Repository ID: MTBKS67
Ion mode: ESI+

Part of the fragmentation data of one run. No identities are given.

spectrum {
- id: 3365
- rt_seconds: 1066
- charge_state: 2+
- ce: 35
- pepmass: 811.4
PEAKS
1) 666.5 = 11
2) 680.2 = 53
3) 680.9 = 23
4) 723.0 = 14
5) 736.7 = 100
6) 737.5 = 26
7) 788.4 = 20
8) 793.3 = 5
9) 794.0 = 9
10) 995.5 = 4
11) 1065.4 = 4
12) 1066.4 = 6
13) 1067.5 = 3
14) 1164.5 = 7
15) 1165.5 = 20
16) 1166.4 = 6
17) 1221.6 = 4
18) 1222.6 = 8
}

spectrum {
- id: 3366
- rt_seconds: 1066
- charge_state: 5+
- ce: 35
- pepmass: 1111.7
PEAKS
1) 611.7 = 8
2) 1080.3 = 12
3) 1083.4 = 20
4) 1311.5 = 13
5) 1318.5 = 12
6) 1329.2 = 15
7) 1343.3 = 9
8) 1356.5 = 21
9) 1360.8 = 57
10) 1361.4 = 22
11) 1439.2 = 11
12) 1445.2 = 100
13) 1446.0 = 12
14) 1472.5 = 7
15) 1478.2 = 36
16) 1863.0 = 10
17) 1863.8 = 8
18) 1898.6 = 11
}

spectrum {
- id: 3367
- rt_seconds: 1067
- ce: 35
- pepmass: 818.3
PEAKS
1) 379.0 = 17
2) 472.3 = 7
3) 571.4 = 8
4) 572.8 = 17
5) 590.7 = 9
6) 665.7 = 13
7) 679.2 = 8
8) 680.0 = 34
9) 687.7 = 13
10) 722.5 = 12
11) 727.6 = 6
12) 736.5 = 100
13) 743.5 = 17
14) 744.4 = 6
15) 777.8 = 35
16) 786.3 = 64
17) 787.1 = 15
18) 801.0 = 17
}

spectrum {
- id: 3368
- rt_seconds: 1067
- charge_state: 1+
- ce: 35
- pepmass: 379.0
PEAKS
1) 310.1 = 43
2) 311.0 = 100
}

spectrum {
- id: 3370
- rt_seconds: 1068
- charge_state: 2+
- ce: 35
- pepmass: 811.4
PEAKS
1) 666.1 = 14
2) 667.0 = 4
3) 680.4 = 57
4) 681.3 = 5
5) 722.8 = 11
6) 723.4 = 5
7) 736.9 = 100
8) 738.0 = 7
9) 788.2 = 13
10) 788.9 = 8
11) 793.7 = 10
12) 995.5 = 4
13) 1065.7 = 4
14) 1066.5 = 5
15) 1164.5 = 7
16) 1165.5 = 17
17) 1166.6 = 6
18) 1222.5 = 7
}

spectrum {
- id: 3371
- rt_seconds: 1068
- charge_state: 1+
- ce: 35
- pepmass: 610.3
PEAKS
1) 195.1 = 20
2) 196.2 = 7
3) 236.3 = 6
4) 237.2 = 4
5) 337.2 = 4
6) 365.3 = 9
7) 366.2 = 13
8) 368.3 = 10
9) 369.2 = 8
10) 397.2 = 71
11) 398.3 = 99
12) 436.2 = 10
13) 437.3 = 12
14) 448.2 = 83
15) 449.2 = 100
16) 577.4 = 13
17) 578.3 = 31
18) 592.3 = 5
}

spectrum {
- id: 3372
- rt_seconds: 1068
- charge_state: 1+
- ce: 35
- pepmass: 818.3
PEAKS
1) 379.0 = 26
2) 472.2 = 21
3) 572.8 = 29
4) 665.9 = 25
5) 679.8 = 79
6) 680.6 = 17
7) 687.7 = 18
8) 722.3 = 15
9) 736.3 = 41
10) 736.9 = 11
11) 743.8 = 9
12) 777.4 = 18
13) 778.1 = 60
14) 786.3 = 100
15) 787.0 = 34
16) 800.6 = 22
17) 801.4 = 16
18) 808.1 = 12
}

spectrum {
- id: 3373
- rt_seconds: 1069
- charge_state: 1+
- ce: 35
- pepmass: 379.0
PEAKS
1) 310.0 = 32
2) 311.0 = 100
}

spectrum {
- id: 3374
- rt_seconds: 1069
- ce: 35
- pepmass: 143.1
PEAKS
1) 97.2 = 4
2) 102.2 = 5
3) 122.1 = 9
4) 125.1 = 100
}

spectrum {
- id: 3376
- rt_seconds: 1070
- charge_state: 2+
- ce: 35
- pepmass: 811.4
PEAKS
1) 665.8 = 6
2) 666.5 = 15
3) 680.2 = 62
4) 681.0 = 19
5) 723.1 = 17
6) 727.9 = 6
7) 736.7 = 100
8) 737.5 = 42
9) 788.3 = 18
10) 793.4 = 7
11) 794.0 = 11
12) 995.5 = 5
13) 1065.4 = 5
14) 1066.5 = 10
15) 1164.6 = 10
16) 1165.6 = 19
17) 1166.5 = 7
18) 1222.5 = 11
}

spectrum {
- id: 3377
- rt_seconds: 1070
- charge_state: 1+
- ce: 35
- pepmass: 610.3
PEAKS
1) 195.1 = 16
2) 196.2 = 5
3) 236.2 = 9
4) 365.2 = 10
5) 366.2 = 13
6) 368.2 = 8
7) 369.2 = 9
8) 397.2 = 68
9) 398.2 = 97
10) 435.3 = 3
11) 436.2 = 11
12) 437.1 = 12
13) 448.2 = 72
14) 449.2 = 100
15) 577.3 = 5
16) 578.3 = 35
17) 592.3 = 6
}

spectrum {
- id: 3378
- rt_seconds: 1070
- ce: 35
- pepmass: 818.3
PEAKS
1) 308.1 = 10
2) 379.1 = 42
3) 472.4 = 14
4) 573.0 = 20
5) 590.3 = 9
6) 665.9 = 27
7) 679.7 = 38
8) 680.4 = 21
9) 687.7 = 15
10) 722.3 = 33
11) 736.2 = 64
12) 736.9 = 11
13) 744.3 = 16
14) 777.8 = 72
15) 779.8 = 7
16) 786.3 = 100
17) 787.0 = 41
18) 801.2 = 14
}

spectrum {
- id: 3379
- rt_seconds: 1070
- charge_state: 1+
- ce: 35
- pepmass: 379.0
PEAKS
1) 310.0 = 36
2) 310.9 = 100
}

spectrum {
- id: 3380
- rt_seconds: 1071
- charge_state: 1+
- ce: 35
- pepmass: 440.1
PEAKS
1) 422.1 = 100
2) 423.2 = 14
}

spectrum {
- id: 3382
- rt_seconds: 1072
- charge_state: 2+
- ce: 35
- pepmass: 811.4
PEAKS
1) 666.3 = 10
2) 666.9 = 7
3) 680.2 = 46
4) 680.9 = 11
5) 722.8 = 12
6) 723.5 = 4
7) 728.0 = 5
8) 736.9 = 100
9) 788.3 = 15
10) 789.0 = 4
11) 793.6 = 9
12) 1065.6 = 4
13) 1066.5 = 5
14) 1164.5 = 8
15) 1165.5 = 18
16) 1166.5 = 5
17) 1221.5 = 4
18) 1222.5 = 7
}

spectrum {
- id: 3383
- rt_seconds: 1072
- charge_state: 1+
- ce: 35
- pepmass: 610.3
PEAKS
1) 195.2 = 14
2) 196.2 = 5
3) 236.2 = 8
4) 237.2 = 4
5) 365.2 = 5
6) 366.3 = 15
7) 368.1 = 6
8) 369.2 = 9
9) 397.2 = 51
10) 398.2 = 100
11) 436.2 = 9
12) 437.1 = 10
13) 448.2 = 60
14) 449.3 = 92
15) 577.4 = 9
16) 578.2 = 34
17) 592.2 = 5
}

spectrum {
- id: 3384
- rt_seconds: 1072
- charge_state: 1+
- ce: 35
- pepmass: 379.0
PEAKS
1) 310.0 = 32
2) 310.9 = 100
}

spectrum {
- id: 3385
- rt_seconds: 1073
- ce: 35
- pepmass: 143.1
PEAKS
1) 102.1 = 4
2) 115.2 = 3
3) 122.5 = 6
4) 125.1 = 100
}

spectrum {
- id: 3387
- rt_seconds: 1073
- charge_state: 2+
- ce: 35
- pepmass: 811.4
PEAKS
1) 666.1 = 14
2) 666.9 = 4
3) 680.1 = 54
4) 681.0 = 11
5) 722.6 = 13
6) 727.7 = 5
7) 736.6 = 100
8) 737.4 = 15
9) 788.1 = 19
10) 789.0 = 5
11) 793.3 = 7
12) 794.0 = 4
13) 1065.5 = 8
14) 1066.5 = 5
15) 1164.5 = 14
16) 1165.5 = 13
17) 1221.5 = 6
18) 1222.5 = 6
}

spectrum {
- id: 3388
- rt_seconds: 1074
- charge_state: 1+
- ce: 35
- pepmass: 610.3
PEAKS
1) 195.1 = 16
2) 196.2 = 5
3) 236.2 = 11
4) 237.3 = 5
5) 365.2 = 9
6) 366.2 = 14
7) 368.2 = 8
8) 369.2 = 13
9) 397.2 = 68
10) 398.2 = 97
11) 436.2 = 8
12) 437.2 = 13
13) 448.2 = 69
14) 449.2 = 100
15) 577.2 = 8
16) 578.3 = 38
17) 592.0 = 5
18) 593.2 = 5
}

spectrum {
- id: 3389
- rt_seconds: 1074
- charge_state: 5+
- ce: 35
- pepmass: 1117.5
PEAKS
1) 625.8 = 8
2) 1045.4 = 6
3) 1066.0 = 10
4) 1089.2 = 20
5) 1094.8 = 8
6) 1311.3 = 22
7) 1312.3 = 7
8) 1318.4 = 8
9) 1329.1 = 8
10) 1335.9 = 12
11) 1343.1 = 14
12) 1363.7 = 10
13) 1368.1 = 100
14) 1439.3 = 7
15) 1440.0 = 9
16) 1444.9 = 21
17) 1445.7 = 62
18) 1478.3 = 20
}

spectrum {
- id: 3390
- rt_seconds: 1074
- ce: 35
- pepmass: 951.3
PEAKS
1) 319.3 = 37
2) 366.2 = 26
3) 475.1 = 22
4) 613.0 = 13
5) 723.7 = 7
6) 788.6 = 12
7) 819.3 = 23
8) 848.2 = 7
9) 860.5 = 30
10) 889.8 = 8
11) 915.0 = 100
12) 933.4 = 51
}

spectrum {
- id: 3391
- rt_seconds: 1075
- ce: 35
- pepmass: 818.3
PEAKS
1) 379.0 = 16
2) 561.0 = 6
3) 571.5 = 6
4) 572.8 = 11
5) 642.2 = 9
6) 665.9 = 17
7) 680.0 = 46
8) 687.2 = 10
9) 722.2 = 9
10) 736.5 = 42
11) 744.1 = 13
12) 745.0 = 7
13) 777.7 = 32
14) 778.6 = 11
15) 786.5 = 100
16) 800.8 = 28
17) 801.5 = 13
18) 808.3 = 7
}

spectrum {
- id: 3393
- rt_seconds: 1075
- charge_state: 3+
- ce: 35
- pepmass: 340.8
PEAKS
1) 325.6 = 25
2) 331.6 = 8
3) 402.9 = 3
4) 438.4 = 6
5) 452.1 = 7
6) 452.8 = 4
7) 461.4 = 100
8) 475.2 = 5
}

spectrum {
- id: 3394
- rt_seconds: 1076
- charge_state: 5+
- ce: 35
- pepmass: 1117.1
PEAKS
1) 518.9 = 7
2) 626.1 = 11
3) 1089.1 = 12
4) 1094.7 = 14
5) 1311.2 = 11
6) 1312.1 = 9
7) 1314.0 = 8
8) 1318.4 = 25
9) 1336.0 = 9
10) 1343.5 = 12
11) 1363.7 = 11
12) 1368.0 = 100
13) 1439.1 = 14
14) 1445.3 = 96
15) 1478.1 = 17
16) 1478.9 = 17
17) 1798.4 = 9
18) 1898.6 = 7
}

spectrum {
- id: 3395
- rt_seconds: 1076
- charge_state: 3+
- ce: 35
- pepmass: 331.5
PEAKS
1) 306.3 = 9
2) 307.0 = 6
3) 315.6 = 14
4) 316.3 = 28
5) 322.3 = 16
6) 396.8 = 15
7) 424.1 = 10
8) 437.6 = 4
9) 438.4 = 9
10) 447.4 = 28
11) 461.4 = 100
12) 475.3 = 19
}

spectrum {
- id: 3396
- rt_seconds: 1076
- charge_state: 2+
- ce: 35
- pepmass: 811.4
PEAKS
1) 666.3 = 15
2) 680.2 = 45
3) 680.9 = 20
4) 723.0 = 16
5) 727.9 = 5
6) 736.8 = 100
7) 737.4 = 26
8) 788.5 = 16
9) 793.3 = 6
10) 794.0 = 8
11) 995.5 = 4
12) 1065.5 = 3
13) 1066.5 = 7
14) 1164.6 = 8
15) 1165.5 = 20
16) 1166.5 = 6
17) 1221.6 = 3
18) 1222.5 = 10
}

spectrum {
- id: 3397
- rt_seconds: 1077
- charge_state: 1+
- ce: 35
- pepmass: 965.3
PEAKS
1) 461.2 = 19
2) 492.2 = 14
3) 541.3 = 13
4) 598.2 = 5
5) 734.3 = 14
6) 779.7 = 24
7) 874.0 = 100
8) 898.3 = 15
9) 947.6 = 29
}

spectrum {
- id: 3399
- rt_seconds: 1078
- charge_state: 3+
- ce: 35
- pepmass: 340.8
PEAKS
1) 325.6 = 22
2) 331.8 = 7
3) 396.7 = 3
4) 438.5 = 9
5) 447.5 = 3
6) 452.5 = 5
7) 461.4 = 100
8) 475.1 = 9
}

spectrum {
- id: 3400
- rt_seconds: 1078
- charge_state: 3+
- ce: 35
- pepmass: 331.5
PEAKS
1) 306.4 = 10
2) 315.8 = 24
3) 316.4 = 24
4) 322.3 = 21
5) 396.7 = 8
6) 397.3 = 4
7) 424.4 = 11
8) 438.0 = 7
9) 438.7 = 4
10) 447.3 = 31
11) 452.5 = 4
12) 461.4 = 100
13) 475.4 = 25
}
